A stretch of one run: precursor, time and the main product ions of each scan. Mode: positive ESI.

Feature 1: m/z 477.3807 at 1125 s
**tall, over 50%** 102.129,376.265
**medium, 15 to 50%** 102.090,398.243,414.195,414.213
**short, up to 15%** 60.048,313.205

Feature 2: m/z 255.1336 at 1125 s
**tall, over 50%** 181.154,199.157,214.036,233.782,237.163
**medium, 15 to 50%** 145.119,167.105,209.185,237.079,237.183
**short, up to 15%** 69.068,71.087,97.101,121.099,127.117,173.016,195.132,229.070,237.199

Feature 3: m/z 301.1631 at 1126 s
**tall, over 50%** 113.060,285.048
**short, up to 15%** 55.024,71.087,173.014,173.129,213.082,213.227,227.181,255.119,255.146,255.210,283.040,283.051,283.158

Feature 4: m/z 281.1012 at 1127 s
**tall, over 50%** 281.103
**medium, 15 to 50%** 265.028
**short, up to 15%** 55.015,55.020,83.049,137.067,149.020,151.029,235.143,248.986,249.163,263.214

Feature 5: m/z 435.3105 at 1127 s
**tall, over 50%** 60.056,376.271
**short, up to 15%** 60.081,302.193,377.208,395.223

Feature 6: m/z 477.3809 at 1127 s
**tall, over 50%** 102.128
**medium, 15 to 50%** 376.255
**short, up to 15%** 60.045,102.092,259.165,376.274,431.171,432.216,441.799

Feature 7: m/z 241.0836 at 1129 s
**tall, over 50%** 209.060
**short, up to 15%** 126.987,153.127,181.121,181.160,183.073,199.074,205.193,207.036,213.046,223.067,223.157

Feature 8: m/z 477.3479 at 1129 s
**tall, over 50%** 102.127,431.180
**medium, 15 to 50%** 60.046,102.088,376.251
**short, up to 15%** 102.096

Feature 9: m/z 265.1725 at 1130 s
**tall, over 50%** 217.142,219.157
**medium, 15 to 50%** 245.173,247.190
**short, up to 15%** 149.080,237.170

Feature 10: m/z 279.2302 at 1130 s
**tall, over 50%** 149.023
**medium, 15 to 50%** 279.234
**short, up to 15%** 205.087,219.154,221.152

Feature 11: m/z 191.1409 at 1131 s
**tall, over 50%** 191.143
**medium, 15 to 50%** 135.078
**short, up to 15%** 55.054,79.058,107.052,135.114,145.094,145.127,149.096,149.953,149.970,162.953,163.110,163.124,173.098

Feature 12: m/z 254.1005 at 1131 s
**tall, over 50%** 213.073
**medium, 15 to 50%** 198.122,208.176,222.075,236.138,236.157,236.982,236.993
**short, up to 15%** 57.070,83.051,91.056,138.065,142.077,147.110,165.902,173.043,195.912,208.127,212.961,213.036,220.120,236.188

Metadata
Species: Aspergillus sydowii
Mass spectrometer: TripleTOF 5600
Time: 4 days
Material: culture supernatant
Strain: EXF-12860
Treatment: 5.13 M NaCl
Method: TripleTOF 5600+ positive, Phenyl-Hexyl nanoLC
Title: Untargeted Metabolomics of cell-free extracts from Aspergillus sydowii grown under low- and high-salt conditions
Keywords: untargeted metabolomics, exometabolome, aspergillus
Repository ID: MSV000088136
